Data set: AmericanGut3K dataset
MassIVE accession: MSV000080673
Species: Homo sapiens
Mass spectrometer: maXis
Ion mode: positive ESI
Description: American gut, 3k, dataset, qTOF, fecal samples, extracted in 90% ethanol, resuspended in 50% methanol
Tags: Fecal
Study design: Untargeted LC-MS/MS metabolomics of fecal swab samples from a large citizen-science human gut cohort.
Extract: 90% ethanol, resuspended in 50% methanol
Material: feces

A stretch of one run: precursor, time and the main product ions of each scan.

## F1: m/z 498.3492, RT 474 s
BEGIN PEAKS
81.0710 | 0.018
87.0437 | 0.050
89.0603 | 0.228
95.0900 | 0.018
102.0657 | 0.016
107.0753 | 0.012
131.0694 | 0.035
133.0868 | 0.259
134.0898 | 0.015
155.1017 | 0.030
168.1047 | 0.012
177.1117 | 0.146
178.1149 | 0.028
199.1246 | 0.020
221.1390 | 0.048
265.1676 | 0.028
267.2681 | 0.038
311.2408 | 0.013
311.2963 | 1.000
312.2984 | 0.284
313.3027 | 0.035
415.2708 | 0.012
485.2957 | 0.014
495.3224 | 0.069
495.5957 | 0.012
495.8295 | 0.037
496.3393 | 0.016
498.3531 | 0.064
END PEAKS

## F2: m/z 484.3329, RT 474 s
BEGIN PEAKS
81.0686 | 0.064
89.0584 | 0.091
95.0723 | 0.044
109.0978 | 0.021
119.0660 | 0.020
126.1407 | 0.019
133.0876 | 0.047
141.1624 | 0.023
166.0956 | 0.020
175.0999 | 0.029
177.1132 | 0.020
180.1086 | 0.024
183.1828 | 0.023
221.1374 | 0.019
227.2008 | 0.074
254.1467 | 0.026
311.2344 | 0.027
311.2938 | 1.000
312.2979 | 0.213
313.2706 | 0.024
313.3061 | 0.019
361.2945 | 0.023
377.2134 | 0.042
393.2068 | 0.028
464.3422 | 0.036
481.2621 | 0.032
481.3556 | 0.083
482.3541 | 0.024
END PEAKS

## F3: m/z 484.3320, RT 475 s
BEGIN PEAKS
81.0709 | 0.014
83.0853 | 0.026
85.1021 | 0.021
87.0432 | 0.018
89.0596 | 0.056
95.0845 | 0.044
96.0911 | 0.017
97.1002 | 0.017
109.1040 | 0.032
133.0858 | 0.067
144.0786 | 0.034
151.1480 | 0.016
152.1491 | 0.014
166.0942 | 0.032
177.1086 | 0.038
188.1041 | 0.032
210.1182 | 0.016
221.1390 | 0.014
232.1351 | 0.014
267.2665 | 0.068
311.2956 | 1.000
312.2974 | 0.230
313.2681 | 0.027
313.3001 | 0.033
314.3060 | 0.015
333.1848 | 0.020
343.2519 | 0.014
398.4758 | 0.015
END PEAKS

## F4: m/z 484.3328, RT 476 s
BEGIN PEAKS
85.0997 | 0.019
86.1050 | 0.019
89.0596 | 0.088
95.0869 | 0.048
109.1013 | 0.017
123.1200 | 0.023
133.0853 | 0.075
133.9800 | 0.013
134.0890 | 0.015
144.0778 | 0.024
153.1705 | 0.014
166.0929 | 0.030
177.1110 | 0.037
188.1037 | 0.045
210.1174 | 0.017
221.1404 | 0.024
227.2008 | 0.031
232.1353 | 0.027
267.2691 | 0.061
268.2735 | 0.018
310.3108 | 0.015
311.2943 | 1.000
312.2972 | 0.241
313.3034 | 0.022
340.2164 | 0.012
351.1974 | 0.016
377.2092 | 0.014
464.4073 | 0.015
END PEAKS

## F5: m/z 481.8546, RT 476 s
BEGIN PEAKS
85.1004 | 0.036
87.0450 | 0.034
89.0610 | 0.075
95.0869 | 0.038
97.1024 | 0.026
111.1171 | 0.027
123.1179 | 0.018
125.1285 | 0.019
133.0863 | 0.087
134.0927 | 0.014
166.0886 | 0.015
177.1133 | 0.063
181.2036 | 0.015
188.1040 | 0.039
210.1168 | 0.015
221.1331 | 0.015
267.2681 | 0.083
309.2047 | 0.014
311.2959 | 1.000
312.2979 | 0.201
313.3018 | 0.017
340.2051 | 0.016
351.2031 | 0.016
377.2120 | 0.020
437.2310 | 0.019
463.3989 | 0.132
464.4016 | 0.057
480.2982 | 0.020
END PEAKS

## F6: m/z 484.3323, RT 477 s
BEGIN PEAKS
81.0742 | 0.025
83.0880 | 0.019
85.1015 | 0.029
87.0435 | 0.017
89.0602 | 0.067
95.0870 | 0.047
97.1028 | 0.026
109.1013 | 0.027
111.1138 | 0.016
133.0859 | 0.102
166.0878 | 0.034
177.1118 | 0.040
193.1997 | 0.017
199.1248 | 0.019
210.1147 | 0.041
221.1383 | 0.017
232.1290 | 0.033
249.2556 | 0.029
267.2766 | 0.071
268.2690 | 0.017
311.2948 | 1.000
312.2990 | 0.181
313.3002 | 0.029
321.7350 | 0.016
377.2106 | 0.018
421.2393 | 0.019
464.4027 | 0.039
481.3503 | 0.025
END PEAKS

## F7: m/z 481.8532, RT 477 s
BEGIN PEAKS
81.0687 | 0.015
83.0871 | 0.014
87.0462 | 0.019
89.0598 | 0.079
133.0857 | 0.121
137.1308 | 0.015
138.0343 | 0.020
144.0777 | 0.024
147.0883 | 0.015
166.0898 | 0.022
171.1373 | 0.028
177.1117 | 0.055
227.2087 | 0.019
265.1626 | 0.016
267.2733 | 0.048
281.9302 | 0.019
298.2329 | 0.016
311.2957 | 1.000
312.3008 | 0.203
313.2722 | 0.018
327.1971 | 0.016
333.1947 | 0.015
461.3584 | 0.015
463.3945 | 0.078
464.4097 | 0.042
479.1955 | 0.015
479.7814 | 0.015
480.2993 | 0.016
END PEAKS

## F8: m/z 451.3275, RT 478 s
BEGIN PEAKS
81.0699 | 0.017
83.0845 | 0.028
87.0454 | 0.021
89.0606 | 0.401
90.0605 | 0.024
95.0852 | 0.046
97.1009 | 0.032
98.9836 | 0.033
103.9930 | 0.018
109.1029 | 0.022
123.1187 | 0.018
124.0819 | 0.020
133.0872 | 0.344
134.0914 | 0.036
171.1411 | 0.080
177.1122 | 0.174
199.1284 | 0.034
221.1380 | 0.052
227.2014 | 0.069
265.1640 | 0.021
267.2685 | 0.065
311.2959 | 1.000
312.2978 | 0.347
313.3045 | 0.030
318.1960 | 0.020
415.2494 | 0.018
448.2896 | 0.026
449.7922 | 0.024
END PEAKS

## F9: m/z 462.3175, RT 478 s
BEGIN PEAKS
81.0699 | 0.035
89.0614 | 0.192
95.0850 | 0.113
109.0999 | 0.084
110.1058 | 0.036
133.0875 | 0.123
145.0997 | 0.043
147.1177 | 0.058
167.1770 | 0.032
173.0968 | 0.030
177.1143 | 0.034
195.1220 | 0.045
227.2048 | 0.050
239.1522 | 0.071
239.2712 | 0.031
267.2696 | 0.073
283.0436 | 0.031
283.2637 | 0.142
284.1974 | 0.030
299.0724 | 0.033
311.2957 | 1.000
312.2963 | 0.208
339.2708 | 0.030
355.3292 | 0.031
357.3372 | 0.033
383.3159 | 0.033
387.3558 | 0.037
418.3377 | 0.032
END PEAKS

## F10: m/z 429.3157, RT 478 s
BEGIN PEAKS
81.0692 | 0.044
83.0884 | 0.060
85.1024 | 0.055
87.0454 | 0.027
89.0606 | 0.273
97.1017 | 0.040
109.1007 | 0.040
113.1353 | 0.027
123.1225 | 0.046
124.0819 | 0.026
127.1137 | 0.024
133.0859 | 0.294
134.0382 | 0.030
148.0594 | 0.027
151.1529 | 0.030
171.1107 | 0.024
175.0960 | 0.043
177.1107 | 0.199
199.1329 | 0.030
199.1690 | 0.050
227.1976 | 0.106
249.2493 | 0.027
267.2680 | 0.034
296.1849 | 0.024
311.2963 | 1.000
312.2957 | 0.214
313.3051 | 0.047
373.2259 | 0.024
END PEAKS

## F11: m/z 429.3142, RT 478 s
BEGIN PEAKS
81.0712 | 0.033
83.0882 | 0.027
89.0606 | 0.183
90.0654 | 0.037
99.0824 | 0.038
109.1008 | 0.048
113.1318 | 0.027
131.0694 | 0.051
133.0867 | 0.232
134.0901 | 0.039
146.0984 | 0.026
163.1491 | 0.025
175.0930 | 0.027
176.0672 | 0.027
177.1140 | 0.131
213.0961 | 0.028
220.1345 | 0.028
222.1478 | 0.027
227.2037 | 0.037
228.2023 | 0.040
267.2704 | 0.074
299.2718 | 0.031
309.1969 | 0.034
311.2957 | 1.000
312.2982 | 0.228
313.2900 | 0.037
412.3865 | 0.033
427.2859 | 0.027
END PEAKS

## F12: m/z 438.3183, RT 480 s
BEGIN PEAKS
89.0612 | 0.233
91.0574 | 0.100
98.9849 | 0.285
133.0884 | 0.052
134.0880 | 0.055
135.1128 | 0.120
191.0877 | 0.097
205.0081 | 0.159
241.0832 | 0.094
247.1739 | 0.113
266.1397 | 0.136
311.2957 | 1.000
312.3022 | 0.172
393.2112 | 0.071
394.7344 | 0.146
398.4400 | 0.074
419.3838 | 0.214
423.3778 | 0.055
424.3498 | 0.104
END PEAKS

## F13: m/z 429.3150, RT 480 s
BEGIN PEAKS
89.0596 | 0.151
127.1543 | 0.042
131.0720 | 0.033
133.0858 | 0.235
137.1302 | 0.032
143.1060 | 0.031
148.0104 | 0.032
171.1342 | 0.059
175.1062 | 0.033
177.1148 | 0.089
189.0384 | 0.038
193.9176 | 0.030
215.1798 | 0.030
221.1318 | 0.040
227.2052 | 0.056
240.1143 | 0.058
267.2692 | 0.084
271.2513 | 0.031
293.1439 | 0.030
311.2950 | 1.000
311.9015 | 0.032
312.3022 | 0.164
313.2968 | 0.047
329.2499 | 0.030
401.2819 | 0.035
426.2741 | 0.053
426.7729 | 0.058
427.2896 | 0.053
END PEAKS

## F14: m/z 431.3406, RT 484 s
BEGIN PEAKS
85.1029 | 0.012
87.0443 | 0.013
89.0627 | 0.011
103.0393 | 0.025
111.1182 | 0.011
119.0712 | 0.018
120.0796 | 0.017
121.0637 | 0.016
123.0802 | 0.014
133.0853 | 0.018
137.0670 | 0.019
143.0907 | 0.011
163.1192 | 0.019
165.0918 | 0.135
166.0877 | 0.013
193.1256 | 0.014
227.2009 | 0.014
234.2348 | 0.013
241.1308 | 0.013
275.1700 | 0.020
283.2665 | 0.037
309.1155 | 0.013
311.2955 | 1.000
312.1603 | 0.014
312.2977 | 0.227
313.2942 | 0.017
329.3172 | 0.017
395.0740 | 0.014
END PEAKS

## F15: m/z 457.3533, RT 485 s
BEGIN PEAKS
109.1022 | 0.035
142.0775 | 0.041
172.1681 | 0.051
181.0942 | 0.033
204.8137 | 0.033
207.1772 | 0.038
212.1934 | 0.041
227.1852 | 0.033
244.0395 | 0.045
309.2859 | 0.030
311.2949 | 1.000
312.2670 | 0.043
312.3004 | 0.112
370.3034 | 0.040
388.2478 | 0.072
388.3328 | 0.026
397.1103 | 0.049
397.3246 | 0.045
403.4015 | 0.041
436.4176 | 0.032
441.3191 | 0.041
452.2398 | 0.026
454.3188 | 0.053
455.3224 | 0.026
455.3997 | 0.029
457.3565 | 0.748
END PEAKS

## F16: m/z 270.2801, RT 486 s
BEGIN PEAKS
85.1007 | 0.033
111.1206 | 0.029
208.2120 | 0.023
210.1846 | 0.040
235.2166 | 0.048
270.2809 | 1.000
END PEAKS

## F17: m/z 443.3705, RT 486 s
BEGIN PEAKS
165.0954 | 0.110
175.1481 | 0.052
205.1225 | 0.074
311.2330 | 0.078
311.2961 | 1.000
312.2967 | 0.136
313.2908 | 0.100
321.3116 | 0.078
347.2450 | 0.081
376.2897 | 0.074
425.3406 | 0.055
440.3100 | 0.081
441.3718 | 0.191
END PEAKS

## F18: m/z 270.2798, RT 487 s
BEGIN PEAKS
81.0705 | 0.035
89.0293 | 0.047
125.1300 | 0.030
154.1553 | 0.028
181.9967 | 0.022
216.1436 | 0.020
241.1961 | 0.020
254.2483 | 0.031
270.2813 | 1.000
END PEAKS

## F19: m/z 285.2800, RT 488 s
BEGIN PEAKS
85.0997 | 0.417
99.0755 | 0.155
100.1153 | 0.161
101.9393 | 0.101
103.0737 | 0.226
104.0800 | 0.179
111.1211 | 0.208
125.0985 | 0.113
126.1348 | 0.143
152.0587 | 0.173
154.0466 | 0.095
168.1484 | 0.161
171.1448 | 0.190
181.1577 | 0.196
219.2024 | 0.149
261.2420 | 0.113
266.0316 | 0.161
268.2356 | 0.113
283.0440 | 0.119
285.2809 | 1.000
END PEAKS

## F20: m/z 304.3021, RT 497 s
BEGIN PEAKS
80.0516 | 0.131
134.1031 | 0.030
161.1347 | 0.022
162.9083 | 0.030
171.1337 | 0.023
176.9491 | 0.029
302.3061 | 0.028
304.3018 | 1.000
END PEAKS

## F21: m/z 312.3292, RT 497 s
BEGIN PEAKS
95.0857 | 0.046
109.1038 | 0.052
111.0845 | 0.041
133.0859 | 0.053
149.1226 | 0.049
185.1364 | 0.030
229.1948 | 0.027
229.9845 | 0.056
231.9224 | 0.044
239.2475 | 0.030
241.1996 | 0.049
255.1157 | 0.058
268.1819 | 0.040
268.3138 | 0.056
270.2789 | 0.038
270.3258 | 0.043
310.3127 | 0.069
310.3409 | 0.026
312.3277 | 1.000
END PEAKS

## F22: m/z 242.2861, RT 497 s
BEGIN PEAKS
85.1039 | 0.050
225.6293 | 0.034
242.2826 | 1.000
END PEAKS

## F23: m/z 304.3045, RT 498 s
BEGIN PEAKS
80.0475 | 0.053
175.1463 | 0.018
274.2808 | 0.019
304.3011 | 1.000
END PEAKS

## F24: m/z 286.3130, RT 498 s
BEGIN PEAKS
85.1000 | 0.204
99.1131 | 0.047
140.1517 | 0.036
229.2212 | 0.036
240.2316 | 0.050
268.2852 | 0.044
284.2879 | 0.041
286.3118 | 1.000
END PEAKS

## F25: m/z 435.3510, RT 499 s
BEGIN PEAKS
98.9846 | 1.000
111.1156 | 0.048
116.9919 | 0.047
133.0819 | 0.038
144.0943 | 0.031
159.1266 | 0.051
164.9802 | 0.047
171.1358 | 0.044
178.9989 | 0.035
182.0623 | 0.047
182.9929 | 0.028
192.8778 | 0.031
198.9746 | 0.042
199.1716 | 0.029
227.1991 | 0.060
267.0948 | 0.035
267.1741 | 0.067
268.1666 | 0.028
282.1119 | 0.037
283.2690 | 0.031
287.1515 | 0.083
311.2904 | 0.162
312.3061 | 0.028
323.1237 | 0.035
335.1608 | 0.044
419.3427 | 0.031
432.9724 | 0.034
433.3039 | 0.130
END PEAKS

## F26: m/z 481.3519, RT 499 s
BEGIN PEAKS
87.0446 | 0.040
89.0579 | 0.062
113.1306 | 0.044
133.0889 | 0.065
135.1026 | 0.056
145.0954 | 0.037
181.1918 | 0.065
207.1222 | 0.042
224.8744 | 0.038
257.1181 | 0.040
271.2120 | 0.048
283.2645 | 0.150
284.2622 | 0.083
291.2336 | 0.085
295.1033 | 0.073
311.2731 | 0.048
311.2978 | 0.069
312.3021 | 0.125
313.2828 | 0.050
321.7304 | 0.050
334.9554 | 0.052
362.9716 | 0.062
461.3917 | 0.048
473.3906 | 0.063
478.4082 | 0.054
478.5304 | 0.040
479.3442 | 0.135
481.3519 | 1.000
END PEAKS

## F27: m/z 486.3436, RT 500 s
BEGIN PEAKS
89.0582 | 0.044
95.0854 | 0.049
115.0809 | 0.066
118.0960 | 0.052
123.1154 | 0.094
133.0868 | 0.147
134.1062 | 0.042
147.1175 | 0.047
173.0970 | 0.063
177.1165 | 0.066
185.0944 | 0.061
192.1555 | 0.044
199.1685 | 0.081
227.2005 | 0.175
243.1904 | 0.047
259.0594 | 0.052
269.3057 | 0.050
291.0147 | 0.081
306.9173 | 0.053
307.2609 | 0.083
313.2687 | 0.102
337.3134 | 0.044
436.3541 | 0.042
466.3576 | 0.050
470.4354 | 0.059
483.3668 | 1.000
484.2422 | 0.045
484.3757 | 0.304
END PEAKS

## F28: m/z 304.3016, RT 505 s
BEGIN PEAKS
80.0502 | 0.069
122.1055 | 0.024
171.2029 | 0.023
304.3018 | 1.000
END PEAKS

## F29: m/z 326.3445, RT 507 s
BEGIN PEAKS
84.0861 | 0.113
111.1217 | 0.035
149.1368 | 0.029
159.1268 | 0.044
163.0583 | 0.052
173.1357 | 0.026
187.1456 | 0.023
243.2381 | 0.032
256.2701 | 0.023
266.2870 | 0.087
270.3170 | 0.024
283.2447 | 0.045
283.3194 | 0.022
284.2968 | 1.000
284.3396 | 0.024
285.3001 | 0.208
286.3027 | 0.070
320.7148 | 0.028
324.3209 | 0.095
END PEAKS

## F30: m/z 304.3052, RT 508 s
BEGIN PEAKS
80.0487 | 0.140
85.0989 | 0.020
134.1038 | 0.026
304.3013 | 1.000
END PEAKS

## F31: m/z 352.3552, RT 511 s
BEGIN PEAKS
83.0765 | 0.088
98.1091 | 0.114
112.0730 | 0.094
128.1137 | 0.084
179.0849 | 0.088
198.1877 | 0.097
241.2731 | 0.071
254.8641 | 0.071
325.2903 | 0.084
333.3517 | 0.146
335.0273 | 0.078
350.2734 | 0.055
350.3429 | 0.136
352.3599 | 1.000
END PEAKS

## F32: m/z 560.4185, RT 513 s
BEGIN PEAKS
86.0586 | 0.048
87.0434 | 0.031
99.0831 | 0.029
115.0784 | 0.096
115.1130 | 0.352
117.0902 | 0.375
124.0893 | 0.047
131.0972 | 0.036
159.1352 | 0.033
173.1530 | 0.215
175.1327 | 0.249
197.1154 | 0.037
199.1373 | 0.065
226.1857 | 0.029
227.2012 | 0.059
233.1736 | 0.066
271.1769 | 0.032
283.2646 | 0.111
284.2707 | 0.049
291.2158 | 0.069
311.2971 | 0.359
312.2088 | 0.030
320.1896 | 0.030
321.3263 | 0.056
330.2885 | 0.031
349.2599 | 0.035
557.4440 | 1.000
558.4457 | 0.446
END PEAKS

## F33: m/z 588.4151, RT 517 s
BEGIN PEAKS
89.0608 | 0.072
109.1007 | 0.030
117.0924 | 0.051
133.0878 | 0.104
174.1443 | 0.022
175.1156 | 0.023
177.1139 | 0.028
199.1691 | 0.060
227.2016 | 1.000
227.8683 | 0.024
228.2024 | 0.242
229.2033 | 0.027
255.2430 | 0.025
283.2642 | 0.034
303.2510 | 0.023
309.2780 | 0.044
310.2982 | 0.024
311.2996 | 0.064
345.3470 | 0.055
346.3566 | 0.036
348.2592 | 0.029
352.2529 | 0.036
359.2849 | 0.034
366.2745 | 0.028
406.3773 | 0.026
585.4385 | 0.221
585.9053 | 0.071
586.4350 | 0.127
END PEAKS

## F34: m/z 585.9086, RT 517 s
BEGIN PEAKS
89.0619 | 0.052
99.1184 | 0.019
127.1163 | 0.019
131.0656 | 0.022
133.0909 | 0.027
163.1514 | 0.027
177.1119 | 0.046
183.1760 | 0.029
191.1770 | 0.020
199.1318 | 0.026
199.1686 | 0.049
227.0730 | 0.020
227.2012 | 1.000
228.2051 | 0.158
233.1731 | 0.020
255.2327 | 0.045
309.2795 | 0.049
311.2915 | 0.031
385.3810 | 0.022
405.3719 | 0.021
441.2595 | 0.019
465.4027 | 0.020
567.4987 | 0.021
582.4081 | 0.040
582.8981 | 0.102
583.4175 | 0.068
583.9243 | 0.021
585.9055 | 0.111
END PEAKS

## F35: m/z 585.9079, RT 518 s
BEGIN PEAKS
81.0713 | 0.028
87.0432 | 0.039
123.1195 | 0.018
133.0851 | 0.030
157.1258 | 0.022
175.1278 | 0.020
177.1140 | 0.045
183.1721 | 0.058
199.1428 | 0.024
199.1670 | 0.032
227.1478 | 0.017
227.2023 | 1.000
228.2046 | 0.205
229.2066 | 0.019
255.2343 | 0.091
283.2627 | 0.019
309.2785 | 0.053
334.2534 | 0.021
345.3552 | 0.018
345.7302 | 0.016
353.2387 | 0.019
377.2151 | 0.016
525.3961 | 0.021
526.3696 | 0.016
558.0270 | 0.026
583.4251 | 0.064
583.9247 | 0.022
585.9086 | 0.319
END PEAKS

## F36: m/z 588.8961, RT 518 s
BEGIN PEAKS
89.0623 | 0.031
101.1009 | 0.031
117.0945 | 0.050
177.1106 | 0.059
183.1747 | 0.060
199.1732 | 0.047
221.1445 | 0.033
227.2003 | 1.000
228.2101 | 0.145
229.2096 | 0.037
255.2270 | 0.048
301.2060 | 0.027
309.2819 | 0.064
323.2072 | 0.026
339.3232 | 0.042
352.2513 | 0.036
359.2884 | 0.044
405.3690 | 0.023
525.3994 | 0.023
529.2157 | 0.025
573.4875 | 0.026
585.3895 | 0.038
585.4374 | 0.047
585.9086 | 0.169
586.0513 | 0.046
586.4158 | 0.218
586.9120 | 0.051
588.8888 | 0.411
END PEAKS

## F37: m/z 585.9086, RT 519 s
BEGIN PEAKS
81.0722 | 0.024
85.1000 | 0.029
87.0430 | 0.028
89.0595 | 0.032
119.0863 | 0.020
133.0873 | 0.036
155.1452 | 0.021
171.1372 | 0.026
177.1070 | 0.020
183.1736 | 0.027
199.1674 | 0.078
200.1707 | 0.020
227.2011 | 1.000
228.2045 | 0.138
255.2307 | 0.036
271.2189 | 0.020
279.1918 | 0.026
312.3014 | 0.021
333.1927 | 0.021
345.2346 | 0.023
359.2780 | 0.021
465.4003 | 0.021
487.3247 | 0.021
558.0213 | 0.031
582.4146 | 0.025
583.4236 | 0.042
583.9340 | 0.079
585.9078 | 0.196
END PEAKS

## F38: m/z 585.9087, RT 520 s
BEGIN PEAKS
83.0859 | 0.024
86.0573 | 0.031
89.0560 | 0.027
109.1019 | 0.030
111.0506 | 0.024
135.1138 | 0.035
144.1024 | 0.026
168.1004 | 0.023
175.1332 | 0.027
177.1107 | 0.052
199.1704 | 0.068
200.1723 | 0.031
227.2013 | 1.000
228.2029 | 0.233
233.1725 | 0.037
255.2397 | 0.049
283.2673 | 0.094
284.2680 | 0.022
302.2666 | 0.023
359.2804 | 0.035
377.2267 | 0.041
403.3485 | 0.023
408.7988 | 0.022
556.1071 | 0.026
558.4010 | 0.023
583.4319 | 0.064
583.9272 | 0.040
585.9092 | 0.346
END PEAKS

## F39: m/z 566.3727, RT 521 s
BEGIN PEAKS
89.0594 | 0.033
95.0869 | 0.054
117.0562 | 0.058
117.0928 | 0.028
183.1040 | 0.031
183.1735 | 0.060
205.1938 | 0.023
227.2024 | 0.945
228.2038 | 0.123
255.2302 | 0.063
256.2298 | 0.031
282.2805 | 0.058
283.2648 | 0.075
299.3080 | 0.025
300.3083 | 0.023
309.3285 | 0.038
310.3141 | 0.078
311.2950 | 0.108
377.2186 | 0.023
530.5339 | 0.022
557.4225 | 0.022
563.4207 | 0.025
563.8937 | 0.074
564.3986 | 0.071
566.3735 | 1.000
END PEAKS

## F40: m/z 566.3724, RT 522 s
BEGIN PEAKS
95.0905 | 0.028
96.0830 | 0.022
97.1028 | 0.026
109.1036 | 0.047
117.0937 | 0.034
171.1422 | 0.024
172.1485 | 0.025
183.1771 | 0.053
199.1706 | 0.075
207.1807 | 0.026
227.2023 | 0.603
228.2067 | 0.104
255.2336 | 0.051
282.2828 | 0.032
283.2718 | 0.034
284.2661 | 0.032
284.2903 | 0.024
309.3371 | 0.022
310.3143 | 0.041
311.2962 | 0.035
416.3426 | 0.020
463.2556 | 0.020
563.3689 | 0.025
563.4959 | 0.036
563.8925 | 0.171
564.3627 | 0.021
564.4019 | 0.095
566.3735 | 1.000
END PEAKS

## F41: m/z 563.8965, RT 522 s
BEGIN PEAKS
117.0569 | 0.057
179.1096 | 0.040
184.1750 | 0.039
199.1664 | 0.101
227.2002 | 1.000
228.2088 | 0.269
229.2092 | 0.055
255.2362 | 0.072
257.1717 | 0.041
279.1834 | 0.051
282.2809 | 0.049
283.2793 | 0.089
310.3121 | 0.089
311.2909 | 0.060
312.2994 | 0.036
327.3441 | 0.048
333.1893 | 0.044
397.2376 | 0.047
516.3624 | 0.042
537.6660 | 0.046
555.3070 | 0.038
560.4332 | 0.051
561.3295 | 0.102
561.3745 | 0.051
562.3293 | 0.036
563.8929 | 0.248
END PEAKS

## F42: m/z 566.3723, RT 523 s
BEGIN PEAKS
87.0466 | 0.037
89.0597 | 0.046
95.0856 | 0.040
117.0926 | 0.048
145.0984 | 0.040
175.1369 | 0.046
175.1533 | 0.039
183.1676 | 0.057
199.1702 | 0.101
218.2031 | 0.033
227.2005 | 0.816
228.2129 | 0.071
229.1434 | 0.035
233.1743 | 0.038
240.2489 | 0.037
255.2302 | 0.034
282.2771 | 0.141
283.2646 | 0.100
291.2159 | 0.069
301.2016 | 0.051
311.2956 | 0.098
333.1914 | 0.045
379.2308 | 0.033
416.7523 | 0.033
421.3393 | 0.043
563.8782 | 0.107
564.3901 | 0.167
566.3737 | 1.000
END PEAKS

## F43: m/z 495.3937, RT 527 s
BEGIN PEAKS
87.0442 | 0.035
97.0980 | 0.038
98.9852 | 1.000
100.9872 | 0.031
116.9962 | 0.101
121.1015 | 0.034
125.1294 | 0.025
133.0862 | 0.024
137.1348 | 0.033
139.0266 | 0.042
156.9950 | 0.054
171.1499 | 0.041
227.1961 | 0.066
228.2107 | 0.071
229.0580 | 0.026
240.1311 | 0.025
254.2561 | 0.025
267.1706 | 0.189
339.2940 | 0.031
345.2000 | 0.026
435.3603 | 0.209
436.3576 | 0.077
437.3705 | 0.053
457.3362 | 0.052
480.3868 | 0.026
492.3157 | 0.023
492.4340 | 0.030
493.3773 | 0.038
END PEAKS

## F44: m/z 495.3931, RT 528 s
BEGIN PEAKS
93.0704 | 0.026
98.9851 | 1.000
111.1155 | 0.031
116.9967 | 0.052
118.9685 | 0.030
126.0930 | 0.024
135.1176 | 0.042
142.0947 | 0.031
155.0098 | 0.030
156.9874 | 0.027
170.9874 | 0.025
207.2052 | 0.032
229.0405 | 0.053
230.2332 | 0.031
267.1729 | 0.219
268.1705 | 0.029
307.1964 | 0.043
377.3889 | 0.039
391.3045 | 0.039
425.3012 | 0.027
434.0872 | 0.026
435.3554 | 0.103
436.3665 | 0.076
457.3425 | 0.047
493.3404 | 0.028
493.3885 | 0.026
493.4609 | 0.026
493.5539 | 0.035
END PEAKS

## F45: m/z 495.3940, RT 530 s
BEGIN PEAKS
85.0997 | 0.110
98.9469 | 0.032
98.9845 | 1.000
99.9904 | 0.040
123.1209 | 0.044
171.1095 | 0.043
174.9738 | 0.038
214.0346 | 0.050
242.1420 | 0.032
267.1690 | 0.114
268.1797 | 0.044
283.2637 | 0.049
297.1518 | 0.055
311.2978 | 0.053
312.3061 | 0.047
315.1114 | 0.026
323.2589 | 0.040
330.3341 | 0.053
339.3035 | 0.037
378.1283 | 0.043
435.3628 | 0.207
453.2933 | 0.032
457.3413 | 0.168
476.4380 | 0.032
489.0103 | 0.026
493.5436 | 0.072
END PEAKS

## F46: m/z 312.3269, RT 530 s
BEGIN PEAKS
127.1456 | 0.037
256.0657 | 0.026
266.1520 | 0.023
270.2766 | 0.050
271.3314 | 0.022
279.0443 | 0.049
294.1992 | 0.020
294.3124 | 0.056
295.3187 | 0.023
310.2842 | 0.026
310.3210 | 0.073
312.3280 | 1.000
END PEAKS

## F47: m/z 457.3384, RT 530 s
BEGIN PEAKS
99.0799 | 0.070
100.9860 | 0.058
133.0757 | 0.054
155.0191 | 0.045
177.1639 | 0.043
203.1440 | 0.045
227.1983 | 0.262
228.2059 | 0.064
289.1610 | 0.043
368.3233 | 0.056
372.2406 | 0.045
455.3130 | 0.060
455.3513 | 0.031
455.3923 | 0.047
457.3414 | 1.000
END PEAKS

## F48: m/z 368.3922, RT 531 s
BEGIN PEAKS
172.1478 | 0.042
183.1798 | 0.047
194.1619 | 0.044
256.2601 | 0.053
263.1415 | 0.046
324.3239 | 0.067
349.2943 | 0.039
365.9221 | 0.060
366.3763 | 0.120
368.3872 | 1.000
END PEAKS

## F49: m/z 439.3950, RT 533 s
BEGIN PEAKS
80.9758 | 0.036
81.0704 | 0.022
86.1055 | 0.021
98.9847 | 1.000
100.9886 | 0.128
109.1022 | 0.044
116.9948 | 0.116
121.1025 | 0.061
123.1180 | 0.042
137.1340 | 0.020
147.1181 | 0.025
149.1352 | 0.036
160.1307 | 0.025
161.1290 | 0.022
187.1516 | 0.031
189.1584 | 0.023
203.1855 | 0.029
219.2136 | 0.023
231.2146 | 0.047
233.1867 | 0.021
269.1712 | 0.029
274.2544 | 0.020
297.2574 | 0.020
421.3844 | 0.029
422.3941 | 0.029
437.2376 | 0.021
437.3693 | 0.025
439.3885 | 0.106
END PEAKS

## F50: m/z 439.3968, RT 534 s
BEGIN PEAKS
87.0480 | 0.026
98.9844 | 1.000
99.9900 | 0.022
100.9852 | 0.055
107.0499 | 0.029
109.1050 | 0.146
116.9944 | 0.079
118.9982 | 0.049
120.0840 | 0.024
123.1144 | 0.024
133.0917 | 0.025
147.1200 | 0.028
171.1200 | 0.022
175.1580 | 0.028
199.1637 | 0.023
202.1987 | 0.032
204.1893 | 0.029
207.1715 | 0.022
217.2001 | 0.034
267.1723 | 0.039
268.1869 | 0.040
341.2863 | 0.023
382.2982 | 0.025
421.3792 | 0.057
421.4071 | 0.031
422.3734 | 0.024
433.1094 | 0.035
437.3566 | 0.024
END PEAKS

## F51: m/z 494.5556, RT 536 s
BEGIN PEAKS
85.0878 | 0.061
85.1028 | 0.072
98.9847 | 1.000
116.9985 | 0.061
121.0995 | 0.083
137.1409 | 0.064
165.0835 | 0.055
165.1160 | 0.066
167.0932 | 0.066
175.0917 | 0.049
183.1753 | 0.061
183.2040 | 0.053
187.0228 | 0.059
213.1545 | 0.049
227.2001 | 0.140
267.1746 | 0.191
415.6818 | 0.074
433.8920 | 0.061
435.2364 | 0.040
435.3730 | 0.117
436.3540 | 0.053
453.8946 | 0.053
455.7693 | 0.051
457.3388 | 0.042
476.3431 | 0.064
491.4435 | 0.047
492.4555 | 0.064
492.5518 | 0.059
END PEAKS
